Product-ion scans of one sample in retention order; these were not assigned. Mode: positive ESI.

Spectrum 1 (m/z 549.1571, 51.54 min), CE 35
301.091  999; 463.123  234; 505.179  47; 531.067  25

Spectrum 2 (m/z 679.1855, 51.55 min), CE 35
271.113  999; 432.978  21; 490.366  22; 501.115  21; 519.166  43; 522.263  65; 547.139  28; 593.116  140; 628.947  37; 634.138  26; 635.189  65; 643.270  35; 645.846  21; 647.313  115; 660.657  31; 661.317  95

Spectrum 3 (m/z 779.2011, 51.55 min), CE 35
271.084  979; 433.073  97; 475.143  46; 519.079  999; 531.245  59; 693.070  33; 760.321  36

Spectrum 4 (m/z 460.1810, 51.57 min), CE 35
163.122  47; 178.035  50; 189.049  41; 191.059  52; 195.098  678; 207.163  39; 219.109  999; 237.075  86; 261.101  758; 266.076  45; 285.130  64; 303.031  383; 389.060  170; 406.304  97; 407.088  753; 424.931  231; 442.344  144; 443.027  196

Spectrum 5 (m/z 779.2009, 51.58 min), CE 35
271.157  999; 433.155  99; 475.045  39; 519.129  985; 531.169  52; 693.065  31; 760.297  32; 761.307  31

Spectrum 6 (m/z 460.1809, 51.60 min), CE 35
167.177  37; 177.974  81; 189.116  57; 191.167  79; 195.004  755; 219.018  999; 231.215  40; 237.029  112; 261.119  585; 266.080  31; 285.041  60; 303.147  354; 388.966  171; 407.201  610; 424.734  157; 425.404  33; 441.826  41; 442.659  206

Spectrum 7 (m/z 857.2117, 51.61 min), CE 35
271.067  641; 321.161  44; 323.142  22; 433.147  58; 475.146  22; 519.083  999; 609.096  38; 651.054  68; 703.136  26; 771.096  29

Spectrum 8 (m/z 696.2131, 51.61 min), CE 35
255.163  93; 301.137  271; 302.204  78; 315.137  825; 316.231  288; 358.956  94; 376.972  73; 395.166  513; 477.116  220; 485.122  67; 502.759  683; 552.401  79; 570.149  287; 570.879  999; 660.692  151; 677.229  319; 677.854  72; 678.541  697

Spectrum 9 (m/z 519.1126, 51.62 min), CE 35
271.049  762; 272.021  999; 433.024  22; 434.113  42

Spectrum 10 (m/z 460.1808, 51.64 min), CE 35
163.056  57; 167.100  44; 178.068  63; 188.954  41; 191.132  58; 195.125  830; 219.089  999; 231.038  53; 237.117  132; 261.151  785; 266.139  47; 285.045  98; 303.134  403; 389.066  112; 407.168  622; 424.328  78; 425.008  229; 442.815  244

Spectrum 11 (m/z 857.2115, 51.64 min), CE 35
270.994  662; 275.083  23; 321.169  63; 323.158  29; 433.009  69; 475.260  22; 519.114  999; 587.018  28; 609.085  53; 651.242  68; 703.128  24; 771.053  39

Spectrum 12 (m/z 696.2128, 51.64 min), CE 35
301.110  218; 302.091  75; 315.114  999; 316.183  342; 359.089  94; 395.108  470; 463.087  97; 477.037  248; 478.107  130; 485.175  87; 502.776  601; 552.820  83; 570.545  483; 571.198  442; 660.532  96; 677.304  492; 678.335  481; 679.049  113

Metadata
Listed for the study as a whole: Petroselinum crispum, blank sample
MS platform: LTQ-FT (Thermo Fisher Scientific)
Sample: cultivar: Paramount; organism: Petroselinum crispum; treatment: greenhouse grown; tissue: shoot
Title: LC-MS analysis of parsley
Accession: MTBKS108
